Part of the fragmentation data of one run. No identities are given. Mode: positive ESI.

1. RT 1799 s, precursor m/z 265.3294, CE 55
{105.0542, 888} {107.0273, 951} {121.8976, 999} {203.1561, 857}

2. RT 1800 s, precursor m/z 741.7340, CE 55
{55.9853, 679} {111.0766, 740} {129.1177, 775} {213.0510, 810} {471.3659, 809} {511.8756, 999} {634.7920, 854}

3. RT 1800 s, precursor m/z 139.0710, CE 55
{62.0034, 913} {64.0597, 874} {72.0704, 999} {97.9725, 938}

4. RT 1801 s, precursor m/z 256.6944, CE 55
{70.9271, 808} {189.0884, 953} {203.9708, 928} {232.0102, 999}

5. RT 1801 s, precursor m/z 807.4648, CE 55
{179.9353, 895} {256.1148, 881} {266.0561, 999} {290.7381, 954} {653.0231, 928} {711.4879, 987}

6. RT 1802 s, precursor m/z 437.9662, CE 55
{78.9152, 665} {113.1260, 848} {275.8095, 715} {306.2134, 799} {419.3128, 999}

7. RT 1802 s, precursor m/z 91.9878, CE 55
{56.5900, 820} {87.4403, 999}

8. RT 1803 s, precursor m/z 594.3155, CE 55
{65.9164, 761} {68.9996, 666} {365.2996, 999} {402.7721, 977} {479.7310, 980} {518.1446, 903}

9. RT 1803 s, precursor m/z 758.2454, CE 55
{72.9430, 839} {85.8760, 746} {108.8854, 999} {169.1250, 803} {311.7003, 899}

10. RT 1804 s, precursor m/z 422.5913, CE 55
{65.4102, 821} {66.9646, 763} {282.7131, 963} {305.5999, 930} {378.0213, 999}

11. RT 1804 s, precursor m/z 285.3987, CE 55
{55.9854, 764} {66.8257, 746} {90.2230, 752} {110.0060, 890} {144.5235, 861} {145.9825, 925} {149.6299, 884} {175.5766, 999}

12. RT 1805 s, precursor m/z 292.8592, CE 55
{60.9999, 919} {85.7770, 999} {109.0910, 983} {116.3351, 859} {118.9419, 929}

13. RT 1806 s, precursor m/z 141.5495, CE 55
{58.3681, 782} {65.5625, 745} {67.0636, 693} {69.3395, 808} {76.2306, 999}

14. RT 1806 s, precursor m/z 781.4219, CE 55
{56.0421, 859} {60.9268, 987} {124.8466, 999} {131.1592, 946} {344.1353, 967} {684.4518, 991}

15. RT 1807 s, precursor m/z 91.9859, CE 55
{50.9485, 821} {54.5830, 808} {55.9676, 886} {61.0509, 999}

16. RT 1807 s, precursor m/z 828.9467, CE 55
{248.2912, 861} {306.1842, 878} {376.6514, 839} {462.8725, 999}

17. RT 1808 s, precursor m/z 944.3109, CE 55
{345.3333, 999} {382.1895, 799} {637.2343, 767} {770.9802, 803} {880.1602, 816} {912.6551, 766}

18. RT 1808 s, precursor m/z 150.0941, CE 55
{51.4383, 771} {56.2217, 781} {58.2421, 999} {58.6319, 987} {66.3227, 929} {68.7269, 835} {83.9270, 943} {90.6708, 968}

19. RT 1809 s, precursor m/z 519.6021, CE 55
{71.9018, 999} {165.1957, 907} {185.9814, 999} {219.0984, 957}

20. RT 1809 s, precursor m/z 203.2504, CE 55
{78.0030, 755} {96.8989, 810} {109.0758, 738} {165.1940, 999} {173.1678, 852}

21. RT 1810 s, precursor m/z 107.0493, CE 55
{61.1127, 999} {86.0847, 959} {89.7661, 935} {90.9934, 988} {91.2880, 955}

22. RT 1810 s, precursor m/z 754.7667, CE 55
{70.9259, 741} {126.1132, 875} {205.8940, 895} {211.2462, 835} {560.4788, 999}

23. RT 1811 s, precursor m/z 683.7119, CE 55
{54.3282, 964} {65.5200, 818} {74.7247, 879} {82.4407, 887} {98.0155, 879} {111.1778, 873} {125.4572, 861} {156.1870, 885} {169.3357, 899} {247.9005, 999}

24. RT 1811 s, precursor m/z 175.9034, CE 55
{60.0411, 751} {100.7049, 999} {131.3567, 995}

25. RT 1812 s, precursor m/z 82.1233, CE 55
{50.1863, 844} {52.9209, 953} {53.1449, 890} {53.1630, 999} {53.3331, 881} {57.1754, 848} {67.6917, 995}

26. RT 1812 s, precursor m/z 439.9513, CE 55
{57.5768, 732} {72.7220, 715} {96.1895, 788} {98.4883, 803} {119.6936, 831} {135.0432, 776} {136.4896, 759} {169.2967, 761} {200.1881, 999} {332.6823, 818}

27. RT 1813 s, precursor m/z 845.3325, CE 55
{76.0821, 850} {93.8731, 845} {96.0820, 796} {292.8259, 999} {574.4912, 900}

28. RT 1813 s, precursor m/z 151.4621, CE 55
{51.2951, 863} {58.1773, 789} {61.8333, 866} {75.1856, 810} {122.2170, 999}

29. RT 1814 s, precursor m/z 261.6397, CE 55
{69.3350, 989} {76.8310, 999} {91.5134, 984} {108.2805, 907} {113.7262, 944} {119.6788, 959}

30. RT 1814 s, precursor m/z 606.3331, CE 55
{54.0907, 686} {54.1837, 719} {55.8162, 944} {103.9333, 910} {338.5442, 956} {592.1729, 985} {600.4731, 999}

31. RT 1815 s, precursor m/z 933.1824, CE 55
{96.0658, 748} {101.8722, 755} {106.9233, 760} {376.2376, 899} {458.2306, 799} {511.9896, 859} {675.9109, 941} {705.3129, 941} {814.0145, 999} {864.1828, 918}

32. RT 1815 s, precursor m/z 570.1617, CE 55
{55.8113, 742} {58.5423, 782} {76.7805, 823} {177.4180, 859} {177.5733, 944} {257.7419, 999} {352.1319, 930}

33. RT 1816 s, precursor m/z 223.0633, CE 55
{54.3665, 667} {81.4819, 845} {82.9837, 855} {85.4689, 999} {87.9393, 748} {143.1994, 835} {145.7453, 903}

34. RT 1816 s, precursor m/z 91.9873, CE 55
{59.6978, 944} {67.4787, 971} {68.7222, 969} {87.3097, 936} {91.9904, 999}

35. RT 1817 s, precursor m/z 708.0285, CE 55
{89.0328, 784} {170.8818, 997} {478.4297, 999} {688.6378, 863}

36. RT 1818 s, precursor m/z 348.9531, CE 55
{162.0538, 999} {180.0885, 889} {229.2380, 859} {267.2221, 838}

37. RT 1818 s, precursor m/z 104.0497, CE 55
{51.2865, 743} {58.4451, 764} {80.2876, 887} {80.6515, 936} {81.5387, 984} {84.7754, 999}

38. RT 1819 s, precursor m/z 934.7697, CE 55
{85.9606, 605} {123.0906, 799} {223.2639, 813} {292.9282, 904} {313.2794, 853} {429.0062, 842} {453.5051, 910} {468.0567, 999} {469.3464, 999} {532.2653, 924}

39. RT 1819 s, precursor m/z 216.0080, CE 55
{51.1466, 999} {82.3366, 890} {147.5225, 861}

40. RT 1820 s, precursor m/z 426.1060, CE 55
{54.8917, 865} {57.0272, 702} {85.8636, 940} {210.8061, 999} {279.8323, 987} {331.9136, 865} {400.2624, 888}

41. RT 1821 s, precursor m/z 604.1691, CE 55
{174.1954, 803} {274.0443, 850} {315.7254, 819} {470.4102, 999} {513.2236, 803}

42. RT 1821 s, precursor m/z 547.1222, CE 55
{50.0012, 795} {210.7973, 999} {231.7539, 935} {247.8385, 949} {276.7465, 974} {350.0162, 939} {468.1105, 966}

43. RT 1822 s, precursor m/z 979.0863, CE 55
{108.1434, 830} {217.8450, 956} {246.8877, 864} {452.1725, 999} {464.7670, 810} {518.3467, 898} {648.8615, 948}

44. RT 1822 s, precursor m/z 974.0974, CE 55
{95.0638, 999} {294.8638, 851} {347.2025, 852} {348.6656, 916} {948.7418, 969}

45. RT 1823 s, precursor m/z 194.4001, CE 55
{123.0234, 918} {128.9583, 880} {180.1227, 984} {190.7803, 999}

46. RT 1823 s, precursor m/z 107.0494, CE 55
{59.4656, 718} {68.7010, 851} {69.6628, 907} {82.2107, 815} {86.9642, 999}

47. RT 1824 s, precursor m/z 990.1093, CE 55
{81.0245, 810} {93.9112, 851} {234.1487, 989} {365.1167, 999} {523.5705, 995}

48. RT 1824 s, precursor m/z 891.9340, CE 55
{115.8951, 863} {269.1755, 834} {653.4469, 873} {861.9629, 999}

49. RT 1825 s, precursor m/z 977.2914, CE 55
{69.2470, 830} {76.7800, 874} {89.7235, 853} {126.0725, 919} {135.0909, 999} {231.8283, 909}

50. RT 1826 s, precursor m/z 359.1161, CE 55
{65.7466, 765} {68.1217, 999} {68.6243, 775} {90.9301, 714} {102.3325, 865} {106.0227, 772} {125.7109, 881} {225.4828, 740}

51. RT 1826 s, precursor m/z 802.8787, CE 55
{159.8684, 684} {172.8855, 690} {175.7920, 699} {249.2329, 837} {338.7257, 848} {392.0938, 830} {420.2784, 999} {622.6312, 996}

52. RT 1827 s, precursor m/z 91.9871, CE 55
{60.3938, 999} {63.2079, 909} {70.7501, 944}

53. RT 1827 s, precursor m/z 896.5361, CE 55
{62.3997, 686} {91.0819, 856} {128.0339, 828} {150.3325, 747} {174.5221, 999} {182.6282, 716} {184.7227, 846} {409.8421, 974}

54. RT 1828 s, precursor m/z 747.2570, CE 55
{59.9946, 853} {149.8949, 833} {151.1070, 999} {379.2017, 792} {394.8325, 791} {546.0969, 904}

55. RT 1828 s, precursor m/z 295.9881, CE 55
{58.6249, 826} {76.5691, 908} {77.2320, 890} {84.8298, 988} {149.4241, 958} {183.2049, 999}

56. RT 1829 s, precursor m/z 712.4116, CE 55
{53.4480, 670} {54.4669, 635} {58.7940, 648} {60.9481, 732} {71.4821, 617} {289.2956, 999} {329.9374, 837}

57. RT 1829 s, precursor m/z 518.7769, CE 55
{50.9919, 572} {90.0883, 773} {153.8510, 999} {234.9830, 857}

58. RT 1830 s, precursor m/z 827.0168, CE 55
{65.5937, 753} {74.6586, 817} {95.7347, 820} {139.8227, 851} {212.1748, 999} {249.2972, 949} {315.6335, 854}

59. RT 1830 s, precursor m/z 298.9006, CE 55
{53.0658, 960} {56.7772, 879} {64.8700, 999} {69.8140, 926} {85.5576, 924} {94.6965, 988} {218.7796, 961}

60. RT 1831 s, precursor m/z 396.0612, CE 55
{82.0281, 829} {86.8699, 794} {264.0808, 999} {344.0020, 923} {344.0446, 876}

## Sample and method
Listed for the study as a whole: Human (Intestinal bacteria), Mouse (Intestinal bacteria), Bacteroides (B.fragilis and B.thetaiotaomicron)
MS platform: Thermo Q-Exactive HF
This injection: time: 24 h; method: Fmoc-derivatization-LC-HRMS; treatment: 13C-labelled inulin tracer; material: microbial cells; sample source: mouse feces
Study: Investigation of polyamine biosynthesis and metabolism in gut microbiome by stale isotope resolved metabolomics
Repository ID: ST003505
